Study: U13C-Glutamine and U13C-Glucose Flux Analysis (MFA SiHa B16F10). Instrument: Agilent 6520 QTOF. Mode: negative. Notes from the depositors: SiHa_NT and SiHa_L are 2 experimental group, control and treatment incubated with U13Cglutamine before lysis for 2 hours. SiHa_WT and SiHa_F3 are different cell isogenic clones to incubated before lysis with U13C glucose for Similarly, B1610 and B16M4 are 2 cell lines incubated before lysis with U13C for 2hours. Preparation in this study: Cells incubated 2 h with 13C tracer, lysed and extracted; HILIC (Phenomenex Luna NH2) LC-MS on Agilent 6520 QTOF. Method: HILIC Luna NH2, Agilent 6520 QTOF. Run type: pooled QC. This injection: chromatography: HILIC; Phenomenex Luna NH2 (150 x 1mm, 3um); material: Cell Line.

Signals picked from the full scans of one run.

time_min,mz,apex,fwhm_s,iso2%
10.21,160.061,5.3e3,17,-
10.31,215.035,1.6e4,19,-
10.31,323.079,5.1e3,23,-
10.33,154.062,6.2e4,43,-
10.33,212.022,4.6e3,21,-
10.34,254.080,1.8e4,22,37
10.36,322.077,3.0e4,22,-
10.36,438.165,1.1e4,22,9
10.38,321.080,7.5e3,22,-
10.39,218.103,3.0e5,21,2
10.39,437.211,1.1e4,15,-
10.39,400.054,4.4e3,24,15
10.41,445.199,4.7e3,15,-
10.41,452.177,4.7e3,22,-
10.43,146.081,1.4e4,22,-
10.44,214.048,2.7e4,36,-
10.53,133.052,1.1e4,18,-
10.56,128.035,3.1e4,18,5
10.63,152.996,1.2e4,17,-
10.74,207.069,1.2e4,104,-
10.81,146.046,3.3e4,21,-
10.88,148.052,4.9e3,20,-
11.03,176.045,6.6e3,65,-
11.34,232.925,6.5e3,57,-
11.38,139.043,5.2e3,22,-
11.39,135.030,2.2e4,23,-
11.46,216.099,1.2e4,25,-
11.59,273.127,1.6e4,19,-
11.64,358.942,6.6e3,65,-
11.66,358.939,6.2e3,22,-
11.69,127.001,6.5e3,77,-
11.69,271.098,4.4e3,160,-
11.78,522.938,5.2e3,60,-
11.78,340.990,5.2e3,81,-
11.81,427.018,9.0e3,69,-
11.84,223.020,1.7e4,73,-
11.86,141.017,2.0e5,85,-
11.86,551.031,6.9e3,51,-
11.88,263.012,5.8e3,90,-
11.91,305.023,3.0e4,65,-
11.91,387.025,2.6e4,62,-
11.93,469.028,1.2e4,54,-
11.96,59.015,4.0e4,100,-
11.96,492.989,9.1e3,63,-
11.98,422.992,4.4e3,66,-
11.99,345.015,1.7e4,79,-
12.01,440.940,5.9e3,77,-
12.01,574.992,5.5e3,58,-
12.03,509.018,4.7e3,61,-
12.06,410.987,1.5e4,77,-
12.14,245.043,1.3e4,23,-
12.28,195.052,9.8e3,37,-
12.39,151.026,1.5e4,20,-
12.39,181.009,5.0e3,124,-
12.41,255.107,4.8e3,43,-
12.43,328.984,1.3e4,105,-
12.48,173.105,7.2e3,70,-
12.51,246.981,1.3e4,126,-
12.51,368.976,5.7e3,100,-
12.61,286.974,5.3e3,90,-
12.74,176.984,2.0e4,148,-
12.89,276.942,4.6e3,144,-
12.96,287.052,4.4e3,26,-
13.31,254.961,6.3e3,160,-
13.33,198.966,5.4e3,73,-
13.36,167.022,5.5e3,18,-
13.38,333.060,1.1e4,19,8
13.39,294.904,6.7e3,44,-
13.41,228.933,4.9e3,47,-
13.43,188.940,1.2e4,48,-
13.54,145.100,1.3e4,62,-
13.54,259.978,4.4e3,16,-
13.61,158.028,1.0e4,16,-
13.63,154.014,1.9e4,17,-
13.64,132.032,6.2e4,18,-
13.64,136.045,3.3e4,18,-
13.64,291.064,6.3e3,12,-
13.64,287.051,5.0e3,15,-
13.66,135.042,9.9e3,18,-
13.69,134.039,1.0e4,17,-
13.69,323.048,4.5e3,18,-
13.73,305.080,5.6e3,15,-
13.74,301.067,8.3e3,14,-
13.74,345.029,4.6e3,17,-
13.78,306.083,8.4e3,15,28
13.79,173.045,2.7e4,23,-
13.79,171.039,6.6e3,24,-
13.81,168.029,3.0e4,23,-
13.81,149.057,2.9e4,19,-
13.81,364.063,1.2e4,16,22
13.81,318.093,5.3e3,16,-
13.83,146.047,1.3e5,18,17
13.83,151.064,1.1e5,19,-
13.83,320.099,1.9e4,15,22
13.83,128.037,1.6e4,19,-
13.83,133.052,1.4e4,16,-
13.83,150.061,1.0e4,19,-
13.83,337.064,8.2e3,15,-
13.83,325.115,7.9e3,16,-
13.83,323.107,4.7e3,15,-
13.84,342.081,1.2e4,16,22
13.84,315.083,1.2e4,15,-
13.84,359.046,6.9e3,16,-
13.84,347.097,5.3e3,17,-
13.84,369.080,4.8e3,16,-
13.86,170.036,5.9e3,23,-
13.86,208.021,5.0e3,23,-
13.88,213.038,4.4e3,22,-
13.89,273.993,5.1e3,28,-
13.89,279.010,4.4e3,28,-
13.91,169.032,4.4e3,22,-
14.06,540.054,1.4e4,22,-
14.09,562.036,7.4e3,20,-
14.11,662.102,9.0e3,22,10
14.16,221.062,4.9e3,19,-
14.18,294.904,5.0e3,31,-
14.23,156.952,5.2e3,110,-
14.24,188.941,1.2e4,39,-
14.24,228.933,4.5e3,34,-
14.41,116.964,8.5e3,87,-
14.43,122.969,7.5e3,32,-
14.48,194.940,6.7e3,129,-
14.71,483.095,5.1e3,16,-
14.71,521.080,4.8e3,19,-
14.73,78.961,6.2e3,24,-
14.74,168.044,3.5e4,21,-
14.74,242.081,3.0e4,21,-
14.74,182.060,1.4e4,23,-
14.74,244.059,8.2e3,24,-
14.76,278.048,1.3e4,24,-
14.76,96.971,1.2e4,22,-
14.76,122.984,9.2e3,17,-
14.76,356.025,4.3e3,27,-
14.78,275.123,4.7e3,19,-
15.08,174.957,5.4e3,96,-
15.09,172.959,5.6e4,116,-
15.13,154.949,3.6e4,113,-
15.13,173.959,7.1e3,101,-
15.14,232.926,1.8e4,62,-
15.41,350.042,1.3e4,29,-
15.43,272.090,3.0e4,22,-
15.43,228.101,4.5e3,22,-
15.44,311.094,2.4e4,22,-
15.44,143.048,8.7e3,22,-
15.46,306.079,7.6e5,22,10
15.46,310.090,1.6e4,21,-
15.46,344.034,1.1e4,25,19
15.46,329.063,1.0e4,23,-
15.46,657.124,8.8e3,18,25
15.46,366.018,4.8e3,30,-
15.46,288.068,4.4e3,23,-
15.46,679.107,4.4e3,21,28
15.48,635.143,1.9e4,17,27
15.48,330.062,7.0e3,28,-
15.48,128.037,6.1e3,20,-
15.49,254.079,4.6e3,22,-
15.53,328.060,6.6e4,26,-
15.53,318.078,4.7e3,23,-
15.59,336.900,6.1e3,53,-
15.61,295.045,8.0e3,17,-
15.61,292.893,5.7e3,70,-
15.63,263.007,8.0e3,42,-
15.64,526.166,5.4e4,17,12
15.69,297.172,4.4e3,17,-
15.73,267.093,5.5e3,17,-
15.76,353.051,2.2e5,16,-
15.79,136.938,9.0e3,112,-
15.81,309.103,7.9e3,14,-
15.81,333.092,7.5e3,20,-
15.83,307.112,6.9e4,14,-
15.83,375.032,7.4e3,16,-
15.83,373.085,4.4e3,17,-
15.86,289.103,3.2e4,17,-
15.86,229.136,1.2e4,18,-
15.89,507.057,6.7e3,19,-
15.89,248.974,5.6e3,36,-
15.91,188.058,9.8e3,15,-
15.91,290.105,5.5e3,19,-
15.91,189.055,4.9e3,13,-
15.93,231.065,6.3e3,10,-
15.93,179.058,5.6e3,14,-
15.94,174.043,9.5e4,15,-
15.96,176.049,2.4e4,15,-
15.96,130.053,1.5e4,12,25
15.96,177.052,1.4e4,15,-
15.96,178.056,1.1e4,14,-
15.98,161.047,5.9e3,12,26
16.03,232.014,1.8e4,15,-
16.04,421.068,1.2e4,14,-
16.04,443.050,7.5e3,13,-
16.04,328.002,5.6e3,18,-
16.06,192.021,5.8e3,19,-
16.06,288.010,4.7e3,12,-
16.08,78.963,7.8e3,19,-
16.08,96.976,6.2e3,9,-
16.13,117.023,7.7e3,16,-
16.14,613.140,9.4e3,12,-
16.16,115.010,1.4e4,21,-
16.18,137.034,2.8e4,17,-
16.19,136.031,1.2e4,17,-
16.21,133.020,5.7e4,17,20
16.26,628.059,3.1e4,20,-
16.26,563.071,8.7e3,21,-
16.28,302.539,2.1e4,21,-
16.28,239.002,4.7e3,14,-
16.29,194.945,5.3e3,22,-
16.29,494.052,4.5e3,19,-
16.31,644.033,1.0e4,20,19
16.31,650.043,6.4e3,19,-
16.31,240.004,5.4e3,13,-
16.33,614.106,1.1e4,21,-
16.33,207.075,8.1e3,23,-
16.34,236.994,1.6e4,23,-
16.34,593.052,1.0e4,19,16
16.34,241.008,8.7e3,22,-
16.34,285.040,4.6e3,12,-
16.36,587.032,8.5e3,18,13
16.36,609.059,6.2e3,8,-
16.36,617.114,5.7e3,22,-
16.36,238.999,4.9e3,11,-
16.38,606.078,1.5e5,22,9
16.38,612.097,1.5e4,20,-
16.38,611.094,1.1e4,22,-
16.38,314.971,8.6e3,23,-
16.38,447.065,5.5e3,20,-
16.38,619.121,4.8e3,21,-
16.39,571.070,5.0e4,18,14
16.39,576.087,1.9e4,20,-
16.39,570.068,6.7e3,19,-
16.41,565.050,4.2e4,19,8
16.41,425.083,2.4e4,20,18
16.41,174.021,1.1e4,13,-
16.41,578.094,6.6e3,18,-
16.41,575.084,5.4e3,18,-
16.41,568.062,5.1e3,19,-
16.41,258.928,4.9e3,22,-
16.43,171.070,4.5e3,15,-
16.49,216.983,8.3e3,16,-
16.51,118.943,4.9e3,9,-
16.51,254.908,4.3e3,23,-
16.53,404.044,4.5e3,16,-
16.54,252.916,1.7e4,14,23
16.54,334.864,7.3e3,15,-
16.54,96.964,5.8e3,12,-
16.56,274.895,8.4e3,17,-
16.56,290.872,4.4e3,21,-
16.58,259.023,8.2e3,18,-
16.63,288.951,1.4e4,11,-
16.63,265.044,7.7e3,22,-
16.63,366.929,6.0e3,10,20
16.71,323.031,1.1e4,18,-
16.71,328.055,4.8e3,27,-
16.73,346.057,1.6e4,17,5
16.81,194.938,7.4e3,33,-
16.83,156.950,5.6e3,23,-
16.84,112.939,5.3e3,18,-
16.88,240.873,5.7e3,17,-
16.91,116.965,6.2e3,192,-
17.06,633.127,9.2e3,21,29
17.09,649.100,6.6e3,24,-
17.11,305.069,1.5e4,23,-
17.11,308.081,6.3e3,32,-
17.11,615.155,4.6e3,19,-
17.12,611.145,5.7e4,20,26
17.12,307.080,8.2e3,35,-
17.12,616.161,5.0e3,22,-
17.14,272.091,4.8e3,30,-
17.16,263.007,1.6e4,42,-
17.16,771.317,8.6e3,18,-
17.18,338.893,7.4e3,24,-
17.18,352.859,5.1e3,71,-
17.21,174.949,5.3e4,21,-
17.21,234.916,3.6e4,18,-
17.21,312.893,2.2e4,18,-
17.21,252.925,2.0e4,18,-
17.21,372.859,6.0e3,18,42
17.21,314.891,4.9e3,19,-
17.23,330.901,9.0e3,20,-
17.23,390.866,6.5e3,17,-
17.26,176.942,4.5e3,14,-
17.27,294.884,1.2e4,20,-
17.31,544.190,3.1e4,14,7
17.34,350.850,4.3e3,23,-
17.36,457.158,4.2e4,13,5
17.46,247.058,7.6e3,19,-
17.49,285.078,6.1e3,22,-
17.49,195.908,4.5e3,18,-
17.51,194.909,2.7e4,17,-
17.51,272.882,1.0e4,20,-
17.54,303.085,1.3e4,20,-
17.94,194.933,6.8e3,9,-
17.96,685.201,4.8e3,21,23
18.12,194.937,6.8e3,36,-
18.19,579.027,5.7e3,19,-
18.34,196.038,2.4e4,22,-
18.34,111.010,9.1e3,22,-
18.34,197.040,6.6e3,22,-
18.34,113.017,5.3e3,19,-
18.36,191.021,1.3e5,22,-
18.36,193.028,5.3e4,21,-
18.36,194.031,3.3e4,21,-
18.36,129.021,4.7e3,22,-
18.36,112.014,4.4e3,19,-
18.37,294.995,8.1e3,22,-
18.39,195.034,4.2e4,22,-
18.39,115.024,5.1e3,22,-
18.41,114.020,5.5e3,23,-
18.74,440.134,3.6e4,19,-
18.76,194.935,6.2e3,9,-
18.76,114.928,4.5e3,208,-
18.99,402.997,1.2e4,19,-
19.06,214.913,4.3e3,69,-
19.09,426.024,4.1e4,20,-
19.09,463.979,8.4e3,19,13
19.09,431.040,5.9e3,18,-
19.22,132.938,8.2e3,240,-
19.29,192.905,8.7e3,314,-
19.32,210.916,1.3e4,307,-
19.41,358.019,7.2e3,21,17
19.42,320.064,6.7e4,22,8
19.42,240.053,1.0e4,21,-
19.44,302.054,4.0e4,22,-
19.69,345.011,6.5e3,22,-
19.96,442.018,4.7e3,21,-
19.99,194.935,5.6e3,19,-
20.16,306.078,2.4e4,229,-
20.19,270.882,1.1e4,354,-
20.21,263.008,1.1e4,93,-
20.22,194.935,5.6e3,9,-
20.79,194.935,5.9e3,15,-
20.84,481.978,1.3e4,21,-
20.86,402.013,8.0e3,20,-
20.86,519.931,6.9e3,23,-
21.01,194.939,5.0e3,27,-
21.02,263.007,1.2e4,160,-
21.09,440.945,5.9e3,12,-
21.11,525.933,5.1e3,23,-
21.11,480.975,4.8e3,23,-
21.12,402.996,2.7e4,20,8
21.12,504.944,9.3e3,21,-
21.14,542.915,6.1e3,23,-
21.16,520.916,1.9e4,22,-
21.16,408.013,6.9e3,28,-
21.16,580.852,4.4e3,14,-
21.17,487.980,1.1e4,23,-
21.17,524.921,7.0e3,24,-
21.17,489.986,4.4e3,26,-
21.19,482.962,5.4e4,23,8
21.29,234.923,9.6e3,182,-
21.31,544.945,7.4e3,23,-
21.31,158.927,4.5e3,31,-
21.34,548.956,8.6e3,22,20
21.34,427.025,8.1e3,23,-
21.34,581.900,7.1e3,24,-
21.34,583.960,4.8e3,22,-
21.36,547.945,1.7e4,21,-
21.36,448.004,7.7e3,23,-
21.36,431.039,7.5e3,21,-
21.37,505.989,1.6e5,21,5
21.37,527.970,1.9e4,23,-
21.37,603.909,6.3e3,22,26
21.37,545.944,6.3e3,22,-
21.39,426.023,5.7e4,23,-
21.39,543.944,4.9e4,23,-
21.39,565.947,1.6e4,23,-
21.41,511.005,1.8e4,21,10
21.42,503.998,4.5e3,22,-
21.54,214.915,5.2e3,203,-
21.77,194.939,5.7e3,68,-
21.91,413.861,4.4e3,14,-
21.97,257.928,6.4e3,19,-
22.12,413.865,4.7e3,27,-
22.22,380.906,7.4e3,250,-
22.26,440.873,2.1e4,299,-
22.26,439.877,9.6e3,311,-
22.27,521.983,1.2e4,22,-
22.27,442.018,7.7e3,23,-
22.27,257.926,6.4e3,391,-
22.34,442.871,5.5e3,288,15
22.42,517.853,1.0e4,354,-
22.49,441.873,7.4e3,310,-
22.66,258.922,2.4e4,411,-
22.72,500.840,1.2e4,351,-
22.72,413.862,5.3e3,25,-
22.77,335.903,3.0e4,383,-
22.79,682.791,5.2e3,338,-
22.82,519.850,8.6e3,354,-
22.82,499.843,5.4e3,349,-
22.87,338.898,2.1e4,382,-
23.06,259.922,5.0e3,247,-
23.19,622.824,5.2e3,244,-
23.21,413.860,4.8e3,26,-
23.22,518.850,2.1e4,352,-
23.26,520.849,6.1e3,319,-
23.42,413.858,4.8e3,16,-
23.56,501.840,4.8e3,351,-
23.72,580.815,6.0e3,333,-
23.74,413.858,5.1e3,37,-
23.82,413.826,4.9e3,8,-
23.91,577.820,7.8e3,353,-
